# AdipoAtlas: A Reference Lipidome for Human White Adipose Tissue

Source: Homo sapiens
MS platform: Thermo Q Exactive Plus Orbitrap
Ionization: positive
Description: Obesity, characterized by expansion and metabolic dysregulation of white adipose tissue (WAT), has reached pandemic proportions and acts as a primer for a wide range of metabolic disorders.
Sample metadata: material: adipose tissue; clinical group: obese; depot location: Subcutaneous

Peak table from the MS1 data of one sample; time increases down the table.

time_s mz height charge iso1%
880 214.095 1.2e6 - -
880 214.094 5.8e5 - -
881 118.065 2.1e6 - -
881 114.092 1.3e6 - -
882 214.084 1.4e6 - -
883 184.073 1.2e6 - -
883 226.951 2.0e6 - -
884 118.065 2.2e6 - -
884 121.966 6.9e5 - -
884 214.085 1.2e6 - -
885 102.092 2.9e6 - -
885 103.956 1.3e6 - -
885 114.092 1.3e6 - -
888 118.065 2.0e6 - -
888 791.528 2.8e6 - -
888 114.092 1.4e6 - -
888 678.506 7.2e5 1 46
889 739.515 1.3e6 1 40
890 141.000 4.1e6 - -
890 103.956 1.3e6 - -
890 214.095 1.1e6 - -
890 214.085 1.0e6 - -
890 184.073 2.5e6 1 6
891 792.531 1.4e6 - -
891 104.107 5.5e5 - -
892 214.084 1.4e6 - -
893 141.000 4.0e6 - -
893 409.310 2.1e6 1 30
893 159.011 1.6e6 - -
893 159.030 9.3e5 - -
893 125.986 9.1e5 - -
894 102.092 4.2e6 - -
894 184.073 1.8e6 - -
896 141.000 3.9e6 - -
896 149.023 1.9e6 - -
896 704.522 1.7e6 - -
896 114.092 1.4e6 - -
896 101.079 5.8e5 - -
897 226.951 1.7e6 - -
897 223.096 9.1e5 - -
898 159.011 1.6e6 - -
898 103.956 1.4e6 - -
899 199.189 1.7e6 - -
899 530.441 6.8e5 - -
900 159.011 1.7e6 - -
901 522.428 3.5e6 1 32
901 989.919 3.4e6 1 69
901 149.023 1.9e6 - -
901 214.095 1.2e6 - -
901 159.030 8.7e5 - -
901 214.084 1.3e6 - -
902 114.092 1.4e6 - -
902 754.538 1.3e6 1 52
902 705.525 8.1e5 - -
902 171.149 7.5e5 - -
903 125.986 8.9e5 - -
903 102.092 3.9e6 - -
904 118.065 2.3e6 - -
904 159.011 1.7e6 - -
905 149.023 1.8e6 - -
905 226.951 2.1e6 - -
906 158.154 8.0e5 - -
906 103.956 1.4e6 - -
908 469.365 3.2e6 1 33
908 226.951 2.2e6 - -
909 141.000 4.5e6 - -
909 149.023 1.9e6 - -
909 407.328 1.1e6 1 28
909 121.966 7.4e5 - -
909 105.954 6.8e5 - -
909 214.095 1.2e6 - -
909 159.030 9.5e5 - -
910 102.092 4.7e6 - -
910 830.569 1.3e6 1 59
910 109.065 6.4e5 - -
910 416.365 2.7e6 - -
911 214.084 1.2e6 - -
911 159.030 9.0e5 - -
911 439.350 8.2e5 - -
912 101.079 6.5e5 - -
912 417.368 7.5e5 - -
913 141.000 4.3e6 - -
913 415.357 8.0e5 - -
914 149.023 1.9e6 - -
914 438.347 2.8e6 - -
914 677.559 7.4e5 - -
915 730.538 4.1e6 - -
916 114.092 1.4e6 - -
916 164.921 6.3e5 - -
916 226.951 2.4e6 - -
917 159.011 1.6e6 - -
917 454.321 8.0e5 - -
918 731.541 1.9e6 - -
918 214.084 1.4e6 - -
918 114.092 1.4e6 - -
919 223.096 1.1e6 - -
920 102.092 3.3e6 - -
921 118.065 2.3e6 - -
922 218.129 1.5e6 1 17
923 226.951 2.3e6 - -
